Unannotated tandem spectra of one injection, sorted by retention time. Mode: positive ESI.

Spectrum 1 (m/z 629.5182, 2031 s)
# Mass,Relative
364.3188,0.04
431.3967,0.24
461.4379,0.05
475.4532,0.13
476.4870,0.11
487.4760,0.09
517.4454,1.00
518.4575,0.49
543.4955,0.17

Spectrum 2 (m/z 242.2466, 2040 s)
# Mass,Relative
123.1086,0.16
164.1212,0.11
181.9872,0.33
183.1121,0.38
184.1182,0.16
187.1119,0.16
196.2145,0.10
200.1610,0.12
224.0872,0.89
225.1188,1.00

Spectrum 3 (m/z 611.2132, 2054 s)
# Mass,Relative
355.0332,0.59
356.1096,1.00
526.1852,0.13
548.2417,0.17
552.1154,0.13
553.4591,0.33
575.4408,0.16
592.5881,0.19
593.4174,0.58
594.4937,0.22

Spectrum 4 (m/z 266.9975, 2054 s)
# Mass,Relative
95.0852,0.06
97.1009,0.04
123.0804,0.04
169.0854,0.08
223.9777,0.29
224.9783,1.00
227.9247,0.05
237.9200,0.06
248.2453,0.13
249.2191,0.05

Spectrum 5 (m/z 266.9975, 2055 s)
# Mass,Relative
109.0563,0.10
123.0515,0.15
152.0443,0.10
169.0325,0.18
207.0765,0.16
208.1958,0.08
231.0906,0.38
248.1974,0.85
249.1631,1.00
250.1679,0.14

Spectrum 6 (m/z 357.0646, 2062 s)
# Mass,Relative
184.2053,0.20
212.2368,0.19
266.9982,0.15
267.9984,0.17
268.9952,0.41
285.0088,0.14
286.0089,0.18
287.0058,0.44
338.3409,0.26
357.0666,1.00

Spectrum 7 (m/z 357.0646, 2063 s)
# Mass,Relative
184.2271,0.12
213.2547,0.07
267.0632,0.20
268.0474,0.13
269.0046,1.00
270.6966,0.10
287.1387,0.20
338.3861,0.80
339.3589,0.69
341.1925,0.10

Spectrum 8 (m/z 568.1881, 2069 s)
# Mass,Relative
350.1991,0.05
371.1010,0.42
493.4389,0.05
507.5029,0.10
508.5199,0.08
518.5256,0.06
519.1746,1.00
549.5289,0.10
550.4939,0.15
551.4333,0.10

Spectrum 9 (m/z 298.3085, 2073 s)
# Mass,Relative
97.1259,0.04
238.1573,0.09
239.1138,0.14
240.8315,0.08
256.0918,0.12
262.3087,0.10
263.2693,0.23
280.2432,1.00
281.1960,0.94

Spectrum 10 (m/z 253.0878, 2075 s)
# Mass,Relative
108.9262,0.32
116.9677,0.25
138.1273,0.20
168.9834,1.00
178.1584,0.14
193.0029,0.17
196.1690,0.75
229.9226,0.15
236.1985,0.17
239.9192,0.20

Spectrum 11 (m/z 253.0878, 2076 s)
# Mass,Relative
59.0844,0.22
137.1494,0.06
179.1299,0.11
192.9121,0.38
194.9863,0.44
196.2275,0.11
211.0317,0.56
217.1983,0.18
235.1809,1.00
236.2676,0.19

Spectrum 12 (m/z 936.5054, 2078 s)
# Mass,Relative
149.0228,0.70
193.0489,1.00
237.0758,0.05
281.1011,0.20
333.2050,0.51
569.2719,0.06

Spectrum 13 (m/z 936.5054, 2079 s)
# Mass,Relative
236.9904,0.07
333.1508,0.23
377.1786,0.38
473.1472,0.24
525.1833,0.41
569.2838,1.00
613.2974,0.31
761.4501,0.06
918.5765,0.05
919.4711,0.14

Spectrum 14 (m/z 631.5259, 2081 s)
# Mass,Relative
432.3390,0.03
433.3402,0.02
454.9725,0.02
476.4004,0.03
517.3943,0.02
518.3986,0.11
519.4012,0.12
544.4631,0.02
545.4657,0.02
631.5262,1.00

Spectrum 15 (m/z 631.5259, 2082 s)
# Mass,Relative
431.4433,0.06
432.4106,0.16
433.4238,0.14
476.5020,0.11
477.4911,0.09
517.5159,0.11
518.5043,0.76
519.4810,1.00
544.6038,0.10
545.5867,0.17

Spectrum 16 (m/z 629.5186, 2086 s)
# Mass,Relative
431.4275,0.23
461.3976,0.05
475.4967,0.07
487.4809,0.09
517.4660,1.00
543.5454,0.15

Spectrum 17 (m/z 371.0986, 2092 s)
# Mass,Relative
116.9676,0.12
195.0357,1.00
268.9488,0.07
310.9962,0.09
329.0069,0.10

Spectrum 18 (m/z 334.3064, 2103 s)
# Mass,Relative
135.1546,0.13
179.1585,0.08
234.2819,0.10
249.7629,0.11
288.3080,0.22
289.3343,0.14
292.0523,0.15
298.0858,0.12
316.2836,1.00
317.2200,0.26

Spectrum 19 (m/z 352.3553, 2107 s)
# Mass,Relative
88.0491,0.57
89.0683,0.18
184.0248,0.23
226.1422,0.19
248.1510,0.19
266.2279,0.21
269.2127,0.23
297.2925,0.17
317.3375,0.20
335.2616,1.00

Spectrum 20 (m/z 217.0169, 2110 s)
# Mass,Relative
111.0894,0.17
114.9138,0.10
133.1172,0.07
155.0817,0.52
157.0935,1.00
158.0431,0.07
173.0959,0.67
176.0458,0.09
189.1454,0.11
199.0525,0.68

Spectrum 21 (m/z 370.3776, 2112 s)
# Mass,Relative
116.9675,0.11
195.0356,1.00
268.9485,0.06
310.9957,0.07
329.0068,0.09
352.3564,0.27

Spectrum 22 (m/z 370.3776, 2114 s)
# Mass,Relative
194.9659,0.12
311.0741,0.06
328.2603,0.05
329.0461,0.33
334.3457,0.11
335.4016,0.07
352.3678,1.00
353.2489,0.15
355.0578,0.36
362.3415,0.05

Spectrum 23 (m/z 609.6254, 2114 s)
# Mass,Relative
128.9533,0.21
184.0727,0.35
221.0841,0.28
281.0497,0.24
285.0096,0.12
299.0571,0.11
312.3254,0.14
355.0690,1.00
400.9849,0.13
553.3047,0.15

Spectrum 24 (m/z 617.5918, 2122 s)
# Mass,Relative
320.3196,1.00
335.3945,0.05
505.5188,0.09
557.4791,0.04
559.6689,0.05
599.6597,0.10
600.6406,0.08

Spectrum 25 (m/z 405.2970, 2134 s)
# Mass,Relative
99.0397,0.45
113.1369,0.45
127.0669,0.49
141.0565,0.45
148.9922,0.65
247.0983,1.00
261.1619,0.74
275.0764,0.68
289.2554,0.58
387.3163,0.78

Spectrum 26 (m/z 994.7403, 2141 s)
# Mass,Relative
277.1992,0.56
278.1516,0.52
295.2205,0.62
296.1914,0.57
535.4286,0.40
536.4775,0.38
628.5951,0.54
629.5148,0.80
646.5744,0.87
647.5128,1.00

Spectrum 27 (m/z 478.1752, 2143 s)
# Mass,Relative
300.3309,1.00
339.3905,0.07
371.0938,0.48
389.4766,0.06
392.9578,0.07
419.3873,0.07
443.5011,0.07
459.4730,0.38
460.4664,0.56
461.4124,0.18

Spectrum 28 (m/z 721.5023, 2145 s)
# Mass,Relative
184.0342,0.91
597.5980,0.60
636.6448,0.51
661.6234,0.86
662.5938,0.58
663.5938,0.72
677.1687,0.63
703.6815,0.86
704.6279,1.00
705.6495,0.59

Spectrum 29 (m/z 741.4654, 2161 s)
# Mass,Relative
431.2533,1.00
457.3459,0.27
579.5941,0.11
600.8119,0.16
656.2802,0.22
681.8211,0.16
682.6589,0.11
698.3603,0.13
723.7263,0.54
724.6239,0.30

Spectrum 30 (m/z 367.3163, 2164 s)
# Mass,Relative
109.0241,0.03
137.0696,0.05
149.1598,0.03
191.1631,0.03
307.1796,0.03
309.0536,0.05
311.2841,0.04
331.3160,0.08
349.2984,0.29
367.3209,1.00

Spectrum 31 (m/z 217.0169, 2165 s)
# Mass,Relative
111.0713,0.07
115.1181,0.05
154.9813,0.65
157.0430,1.00
158.0495,0.09
172.9996,0.61
175.1797,0.22
176.0301,0.22
199.1625,0.70
200.1827,0.07

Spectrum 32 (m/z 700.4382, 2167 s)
# Mass,Relative
128.9530,0.06
146.9810,0.06
149.0229,0.15
184.0720,0.08
193.0491,0.32
333.2051,0.09
575.4269,0.24
576.4296,1.00

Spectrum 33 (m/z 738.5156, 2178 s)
# Mass,Relative
184.0727,1.00
185.0764,0.25
186.0772,0.10
738.5161,0.10

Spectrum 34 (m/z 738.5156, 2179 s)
# Mass,Relative
183.9979,1.00
185.0067,0.33
186.0099,0.18
498.3386,0.05
653.5051,0.05
679.5116,0.04
720.7089,0.14

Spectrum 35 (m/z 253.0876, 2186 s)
# Mass,Relative
59.0754,0.24
177.1665,0.08
192.9230,0.37
195.0211,0.56
196.2178,0.20
207.1701,0.08
210.9530,0.58
217.1847,0.10
235.1776,1.00
236.1717,0.24

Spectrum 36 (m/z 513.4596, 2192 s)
# Mass,Relative
100.1081,0.35
132.0341,0.36
196.8309,0.36
219.2632,0.36
360.1749,0.36
387.2881,0.45
425.2443,0.37
442.3901,0.36
450.1512,0.41
454.9749,1.00

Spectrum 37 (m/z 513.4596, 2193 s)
# Mass,Relative
402.2648,0.22
455.0832,0.16
458.3450,1.00
495.4164,0.31
496.5031,0.13

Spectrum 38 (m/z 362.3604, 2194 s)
# Mass,Relative
232.2373,0.16
302.1189,0.20
303.1978,0.15
305.1781,0.17
306.2289,0.15
307.1766,0.13
320.2466,0.14
327.3665,0.22
344.2341,0.74
345.2661,1.00

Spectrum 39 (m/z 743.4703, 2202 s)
# Mass,Relative
405.0231,0.31
631.2216,0.36
658.6725,0.50
683.5145,0.93
684.5274,0.46
685.3721,0.39
687.3038,0.49
699.5427,0.77
725.6926,1.00
726.6594,0.45

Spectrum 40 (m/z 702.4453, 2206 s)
# Mass,Relative
525.2489,0.05
526.2433,0.18
527.2233,0.30
684.7224,0.21
685.4648,1.00

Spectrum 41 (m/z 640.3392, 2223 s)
# Mass,Relative
584.3336,0.11
622.8278,0.17
623.4758,1.00

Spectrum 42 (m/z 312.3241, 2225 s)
# Mass,Relative
105.0078,0.11
149.1790,0.16
205.0361,0.30
234.0715,0.09
240.2408,0.10
267.1858,0.09
271.1678,0.12
276.2043,0.33
294.3394,1.00
295.3247,0.78

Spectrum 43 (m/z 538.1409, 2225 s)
# Mass,Relative
304.9044,0.14
322.9150,0.11
360.8384,0.10
366.3705,0.08
397.3667,1.00
419.8515,0.33
420.8526,0.06
435.8482,0.06
465.3718,0.10
478.8638,0.36

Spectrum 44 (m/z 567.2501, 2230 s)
# Mass,Relative
272.1510,0.04
335.1501,0.04
336.1870,0.07
337.1609,0.07
455.1454,0.05
510.2337,0.41
511.2013,1.00

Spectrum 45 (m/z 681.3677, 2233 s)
# Mass,Relative
184.1164,0.09
500.5864,0.06
583.5961,0.06
621.3489,1.00
622.4386,0.50
662.7748,0.09
663.6312,0.24
664.5330,0.15

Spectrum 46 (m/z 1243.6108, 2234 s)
# Mass,Relative
509.3286,0.06
510.2355,0.05
621.3287,0.57
622.3422,1.00
623.3917,0.63

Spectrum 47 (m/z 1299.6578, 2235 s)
# Mass,Relative
927.8512,0.31
985.8174,0.33
1172.0782,0.32
1214.2620,0.36
1217.4650,0.36
1240.2439,0.44
1241.8989,0.34
1243.6539,0.28
1251.1200,0.60
1268.4133,1.00

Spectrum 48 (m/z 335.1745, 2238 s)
# Mass,Relative
205.0656,0.04
215.1314,0.07
222.9960,0.23
243.1459,0.39
271.1712,0.27
277.1106,0.13
279.0691,1.00
281.1013,0.07
283.2010,0.05
317.3264,0.05

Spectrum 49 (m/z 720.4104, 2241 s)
# Mass,Relative
183.9618,0.10
364.3065,0.04
621.3531,1.00
702.6416,0.05

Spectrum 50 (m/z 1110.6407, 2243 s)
# Mass,Relative
489.5726,1.00
527.3641,0.45
764.7881,0.52
802.4421,0.44
1050.6154,0.48
1052.3781,0.56
1068.4003,0.64
1074.7874,0.59
1083.0427,0.62
1092.7494,0.49

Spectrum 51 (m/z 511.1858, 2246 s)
# Mass,Relative
223.0512,0.37
224.0547,0.33
225.0569,0.09
279.1136,0.10
280.1170,0.14
398.0625,0.07
453.1204,0.09
454.1247,0.53
455.1269,0.35
511.1892,1.00

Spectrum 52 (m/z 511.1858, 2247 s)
# Mass,Relative
223.0561,0.12
224.0373,0.11
279.1246,0.06
280.1507,0.08
398.1288,0.05
453.2914,0.20
454.2090,1.00
455.1559,0.55

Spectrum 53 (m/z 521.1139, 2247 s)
# Mass,Relative
143.9149,0.17
165.0395,0.17
223.0642,0.60
225.0432,0.26
268.0043,0.19
281.0494,1.00
299.0608,0.40
347.9540,0.17
472.5247,0.16
502.4718,0.41

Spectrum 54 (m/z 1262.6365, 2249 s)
# Mass,Relative
641.5456,0.08
711.0374,0.05
946.7095,0.05
951.3687,0.51
952.2327,1.00
953.2212,0.10
1191.4532,0.05

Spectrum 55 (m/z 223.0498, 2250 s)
# Mass,Relative
140.9744,0.11
142.9754,0.14
157.0215,0.08
159.0747,0.36
165.0557,0.04
181.9476,0.05
182.9530,0.11
204.9833,1.00
206.9695,0.68
209.0254,0.08

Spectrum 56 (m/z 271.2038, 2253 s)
# Mass,Relative
120.9793,0.07
159.0493,0.48
213.1268,0.04
215.1158,1.00

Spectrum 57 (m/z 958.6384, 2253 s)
# Mass,Relative
215.1428,0.08
223.0512,0.19
271.2049,0.19
279.1137,0.27
335.1766,0.19
433.1536,0.10
453.1209,0.27
509.1837,1.00
565.2464,0.22
621.3085,0.99

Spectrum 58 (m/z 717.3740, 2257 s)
# Mass,Relative
97.0754,0.18
163.1102,0.08
184.0728,1.00
185.0760,0.12
217.1583,0.27
219.1738,0.83
322.0396,0.08
419.7300,0.07
513.1130,0.08
703.0237,0.07

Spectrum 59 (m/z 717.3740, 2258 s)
# Mass,Relative
184.1064,0.66
217.1486,0.41
433.3761,0.31
621.4160,0.25
657.5974,0.43
659.5512,0.25
673.6571,0.26
698.8513,0.36
699.5680,1.00
700.6606,0.34

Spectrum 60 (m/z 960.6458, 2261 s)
# Mass,Relative
621.3651,0.40
622.3398,1.00
623.3061,0.87

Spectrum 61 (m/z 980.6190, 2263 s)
# Mass,Relative
577.6335,0.32
643.4225,1.00
921.4818,0.04

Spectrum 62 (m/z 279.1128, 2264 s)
# Mass,Relative
149.0201,0.07
187.0721,0.09
193.0155,0.05
197.1303,0.05
205.0071,0.32
215.1234,0.37
223.0326,1.00
261.1916,0.23
262.2525,0.04

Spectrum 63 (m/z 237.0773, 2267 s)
# Mass,Relative
116.9677,0.14
134.9784,0.01
195.0358,0.20
207.0683,0.02
223.0634,0.02
237.0788,1.00

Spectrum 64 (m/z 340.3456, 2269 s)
# Mass,Relative
304.3049,0.06
305.2943,0.45
322.3542,0.11
323.3053,1.00

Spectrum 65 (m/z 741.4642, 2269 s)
# Mass,Relative
184.0724,0.10
473.1628,0.05
643.2906,0.04
667.2000,0.15
683.2297,1.00

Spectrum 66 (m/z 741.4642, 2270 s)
# Mass,Relative
600.6341,0.15
656.2767,0.07
659.3348,0.10
681.4653,0.09
682.5398,0.07
683.2858,1.00
684.2668,0.20
723.6349,0.18
724.4574,0.07
741.4694,0.77

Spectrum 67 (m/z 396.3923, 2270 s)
# Mass,Relative
159.0801,0.11
175.0151,0.05
205.0410,0.06
223.0512,1.00
241.0619,0.23
396.3872,0.06

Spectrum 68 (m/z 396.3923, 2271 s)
# Mass,Relative
159.0801,0.06
222.9662,1.00
239.0196,0.04
241.0407,0.18
284.3311,0.13
310.2971,0.05
338.4167,0.05
368.4395,0.12
378.4131,0.45
379.3283,0.18

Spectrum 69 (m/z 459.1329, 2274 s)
# Mass,Relative
163.0604,0.20
221.0842,0.13
237.0790,1.00
281.0508,0.07
355.0694,0.11

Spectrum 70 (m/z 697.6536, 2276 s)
# Mass,Relative
323.3087,0.22
577.5015,0.32
599.6167,1.00
600.5952,0.43
637.6765,0.24
638.5878,0.76
639.6489,0.21
655.3391,0.74
679.4695,0.50
680.4191,0.86

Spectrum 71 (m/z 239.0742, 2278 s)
# Mass,Relative
133.1076,0.17
177.1280,0.14
179.1682,0.14
182.2035,0.15
195.0878,0.27
196.0238,0.64
197.0727,0.33
211.1833,0.13
221.2430,1.00
222.2633,0.17

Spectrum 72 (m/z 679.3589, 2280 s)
# Mass,Relative
184.1886,0.23
341.2415,0.19
594.1852,0.39
619.7424,0.43
623.4623,0.40
643.5422,0.19
660.7294,0.36
661.6105,0.84
662.6295,1.00
669.8904,0.22

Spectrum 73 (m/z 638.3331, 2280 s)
# Mass,Relative
337.0206,0.05
393.0845,0.08
394.0871,0.09
525.1757,0.10
526.1818,0.32
581.2402,0.15
582.2438,1.00

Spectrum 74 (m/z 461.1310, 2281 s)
# Mass,Relative
149.0443,0.05
163.0602,0.27
165.0565,0.08
221.0841,0.12
223.0804,0.09
237.0789,1.00
238.0794,0.35
239.0755,0.78
283.0470,0.06
357.0669,0.15

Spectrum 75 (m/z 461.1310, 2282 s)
# Mass,Relative
162.9719,0.06
237.0263,0.97
238.0091,0.42
238.9927,1.00
357.1112,0.05

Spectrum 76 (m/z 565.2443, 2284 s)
# Mass,Relative
271.2000,0.09
279.1047,0.06
335.1696,0.14
453.1744,0.05
509.2487,1.00
547.5323,0.12

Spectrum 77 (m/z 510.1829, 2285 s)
# Mass,Relative
237.0788,1.00
238.0792,0.35
239.0754,0.81

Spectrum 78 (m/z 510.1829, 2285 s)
# Mass,Relative
237.0446,0.15
238.0535,0.05
239.0664,0.14
460.2645,0.05
461.1656,1.00

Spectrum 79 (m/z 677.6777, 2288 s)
# Mass,Relative
322.3610,0.05
338.3282,0.62
339.3419,1.00
340.3550,0.52

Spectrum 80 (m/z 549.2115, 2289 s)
# Mass,Relative
475.5167,0.10
477.5351,0.47
489.4167,0.14
491.4219,0.18
513.3997,0.23
531.2703,1.00
531.9620,0.11
532.6005,0.12
540.7968,0.18
541.4840,0.10

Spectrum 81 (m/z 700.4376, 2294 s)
# Mass,Relative
149.0228,1.00
184.0726,0.22
193.0490,0.56
202.2168,0.05
333.2052,0.62
363.9656,0.04
455.3706,0.05
463.8658,0.04
560.4354,0.05
668.8382,0.05

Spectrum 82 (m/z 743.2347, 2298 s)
# Mass,Relative
184.0825,0.06
405.2336,0.67
431.3244,0.40
433.3577,0.36
459.2617,1.00
683.5420,0.16
684.6459,0.09
685.4624,0.07
699.2692,0.09
725.5906,0.18

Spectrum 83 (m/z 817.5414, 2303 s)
# Mass,Relative
219.1117,0.08
576.3121,0.69
632.2938,1.00
687.6714,0.04
688.4210,0.14

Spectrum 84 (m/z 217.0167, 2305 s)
# Mass,Relative
147.1207,0.06
154.9386,0.61
157.0120,1.00
157.9599,0.06
159.0676,0.05
161.0190,0.06
173.0154,0.74
175.0833,0.09
176.0568,0.23
199.1134,0.59

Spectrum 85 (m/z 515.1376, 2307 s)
# Mass,Relative
242.0943,0.15
403.2722,0.19
455.2933,0.13
458.3264,0.12
459.3146,0.86
465.2092,0.15
466.1693,1.00
496.4219,0.22
497.4953,0.72
498.3719,0.18

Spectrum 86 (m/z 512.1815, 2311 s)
# Mass,Relative
237.0077,0.06
238.0366,0.05
239.0136,0.16
240.0209,0.05
241.0054,0.04
462.3515,0.07
463.1380,1.00

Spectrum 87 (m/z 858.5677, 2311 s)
# Mass,Relative
134.1794,0.07
184.0728,1.00
207.9980,0.19
381.0323,0.06
463.2267,0.07
505.6000,0.07
562.9752,0.07
673.5074,0.08
704.9152,0.06
771.4867,0.31

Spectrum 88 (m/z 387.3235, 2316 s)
# Mass,Relative
173.0699,0.06
201.1238,1.00
219.1672,0.09
369.3843,0.14
370.4102,0.05

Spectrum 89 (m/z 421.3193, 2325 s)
# Mass,Relative
85.0275,0.31
127.0240,0.69
128.0529,0.59
275.0457,0.24
276.1739,0.68
277.1622,0.81
294.2042,0.39
295.2838,0.38
403.3889,1.00
404.4092,0.15

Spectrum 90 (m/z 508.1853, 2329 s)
# Mass,Relative
237.0136,0.34
314.3242,0.13
459.1176,1.00

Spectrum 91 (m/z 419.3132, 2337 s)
# Mass,Relative
71.0434,0.10
85.0329,0.27
127.0150,0.83
148.9496,0.14
261.1237,0.05
275.0695,1.00
293.1441,0.65

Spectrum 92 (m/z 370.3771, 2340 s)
# Mass,Relative
116.9676,0.20
195.0356,1.00
268.9489,0.06
300.3254,0.09
310.9956,0.05
352.3569,0.18

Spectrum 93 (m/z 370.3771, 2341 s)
# Mass,Relative
194.9579,0.10
295.0701,0.05
314.3521,0.06
329.0469,0.24
352.4198,1.00
353.3243,0.15

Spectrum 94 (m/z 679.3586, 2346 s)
# Mass,Relative
373.3008,0.15
525.4842,0.17
594.8637,0.23
619.1389,0.15
619.8109,0.14
623.6113,0.14
643.8821,0.17
660.6022,0.27
661.5952,0.79
662.5736,1.00

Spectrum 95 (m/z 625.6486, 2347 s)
# Mass,Relative
312.3254,0.52
313.3289,1.00
314.3318,0.47

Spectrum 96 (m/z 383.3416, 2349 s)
# Mass,Relative
123.1388,0.12
271.3035,0.14
309.2648,0.15
323.1833,0.48
324.3315,0.10
327.1529,0.20
341.3952,0.15
347.2757,0.30
365.4056,1.00
366.4317,0.15

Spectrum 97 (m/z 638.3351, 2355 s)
# Mass,Relative
326.2961,0.09
327.3989,0.13
581.3078,0.11
582.2786,1.00
620.3708,0.06
621.3256,0.07

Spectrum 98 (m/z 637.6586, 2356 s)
# Mass,Relative
393.0851,0.05
525.1777,0.23
581.2410,1.00

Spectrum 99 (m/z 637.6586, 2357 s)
# Mass,Relative
312.3442,0.06
326.3445,0.32
525.2645,0.04
581.3071,1.00
582.2956,0.25

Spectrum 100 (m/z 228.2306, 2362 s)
# Mass,Relative
102.1141,0.42
127.9851,0.85
130.1598,0.18
168.1088,0.55
171.1258,0.21
175.1967,0.17
186.1862,0.24
193.2013,0.42
210.0932,0.99
211.1646,1.00

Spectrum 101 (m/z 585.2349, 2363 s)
# Mass,Relative
211.1314,0.27
339.9609,0.18
566.0426,0.04
566.9058,0.05
568.1114,1.00

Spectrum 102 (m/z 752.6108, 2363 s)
# Mass,Relative
161.0411,0.04
171.1374,1.00
184.0727,0.33
185.0772,0.05
227.2005,0.09
283.2621,1.00
361.2750,0.05

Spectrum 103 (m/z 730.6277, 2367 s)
# Mass,Relative
184.0500,0.49
392.3510,0.36
670.9705,0.49
671.8465,0.58
672.9281,0.24
673.5695,0.27
674.6404,0.28
699.7501,0.56
712.7692,0.73
713.6971,1.00

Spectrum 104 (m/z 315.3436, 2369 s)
# Mass,Relative
296.3053,1.00
297.3003,0.58

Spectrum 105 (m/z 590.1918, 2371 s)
# Mass,Relative
449.4332,0.09
527.9847,0.09
530.6909,0.27
532.6547,0.11
546.6155,0.13
548.4086,0.09
568.4606,0.09
571.6192,0.31
572.5427,0.82
573.4249,1.00

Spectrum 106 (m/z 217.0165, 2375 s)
# Mass,Relative
111.0459,0.06
115.0162,0.15
135.1272,0.07
155.0920,0.51
156.9789,1.00
157.9184,0.09
173.0475,0.59
175.9614,0.20
199.1480,0.60
200.0908,0.12

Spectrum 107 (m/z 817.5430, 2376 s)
# Mass,Relative
407.2630,0.10
433.3069,0.28
459.3224,0.31
479.2486,0.48
505.2154,1.00
632.4930,0.14
688.2957,0.38
744.4650,0.16
799.6822,0.31
817.5400,0.21

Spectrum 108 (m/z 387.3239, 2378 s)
# Mass,Relative
172.9898,0.12
201.0459,1.00
219.1877,0.06
331.1598,0.06
369.3125,0.11

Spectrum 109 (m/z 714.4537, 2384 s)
# Mass,Relative
128.9528,0.28
149.0227,0.62
158.9054,0.15
192.0462,0.17
193.0489,1.00
294.2027,0.18
333.2065,0.21
347.2213,0.19
399.1292,0.15
575.0064,0.14

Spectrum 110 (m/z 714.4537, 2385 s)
# Mass,Relative
377.1399,0.05
391.1626,0.04
525.2296,0.19
539.2979,0.19
697.3177,1.00

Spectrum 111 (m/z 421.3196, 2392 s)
# Mass,Relative
85.0682,0.27
127.0447,0.77
128.1112,0.58
149.9842,0.21
275.1039,0.58
276.2007,0.97
277.1439,0.91
294.2207,0.45
295.2091,0.72
403.3729,1.00

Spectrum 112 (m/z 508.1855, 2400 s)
# Mass,Relative
237.0786,1.00
314.3406,0.44
489.4656,0.07

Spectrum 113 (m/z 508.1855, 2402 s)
# Mass,Relative
236.9995,0.22
314.3299,1.00
459.1351,0.60
489.4560,0.18
490.4785,0.16
491.4322,0.05

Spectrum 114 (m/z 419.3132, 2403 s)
# Mass,Relative
85.0479,0.21
127.0345,0.65
148.9189,0.20
275.0286,1.00
293.1263,0.45

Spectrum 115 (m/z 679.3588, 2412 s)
# Mass,Relative
185.0171,0.18
594.1191,0.28
605.4294,0.22
619.5586,0.22
621.6447,0.32
623.5568,0.34
644.2125,0.23
660.8617,0.24
661.6395,1.00
662.5478,0.76

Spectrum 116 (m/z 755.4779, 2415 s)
# Mass,Relative
336.3580,1.00
337.3059,0.81
657.5883,0.14
670.6333,0.13
696.6166,0.57
697.3941,0.28
712.4440,0.15
737.6641,0.42
738.5092,0.22
746.3765,0.12

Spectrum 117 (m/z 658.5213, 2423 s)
# Mass,Relative
138.0067,0.05
475.3812,0.60
546.4043,1.00
630.6262,0.12
641.3999,0.04

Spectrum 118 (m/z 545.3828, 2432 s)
# Mass,Relative
457.3773,0.24
471.5590,0.11
485.4099,0.17
486.5742,0.10
487.4632,0.23
489.4271,0.12
500.7377,0.14
510.4614,0.11
527.3590,1.00
528.4418,0.29

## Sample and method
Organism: Homo sapiens
Mass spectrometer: LTQ Orbitrap Velos
Preparation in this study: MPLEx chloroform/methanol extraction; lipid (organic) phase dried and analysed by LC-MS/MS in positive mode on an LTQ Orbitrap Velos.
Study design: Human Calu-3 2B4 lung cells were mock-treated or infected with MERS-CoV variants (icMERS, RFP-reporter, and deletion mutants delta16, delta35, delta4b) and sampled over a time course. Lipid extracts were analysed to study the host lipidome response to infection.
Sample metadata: time: 7 hours; treatment: mock infection; method: lipidomics, positive mode; material: Calu-3 2B4 cells
Project: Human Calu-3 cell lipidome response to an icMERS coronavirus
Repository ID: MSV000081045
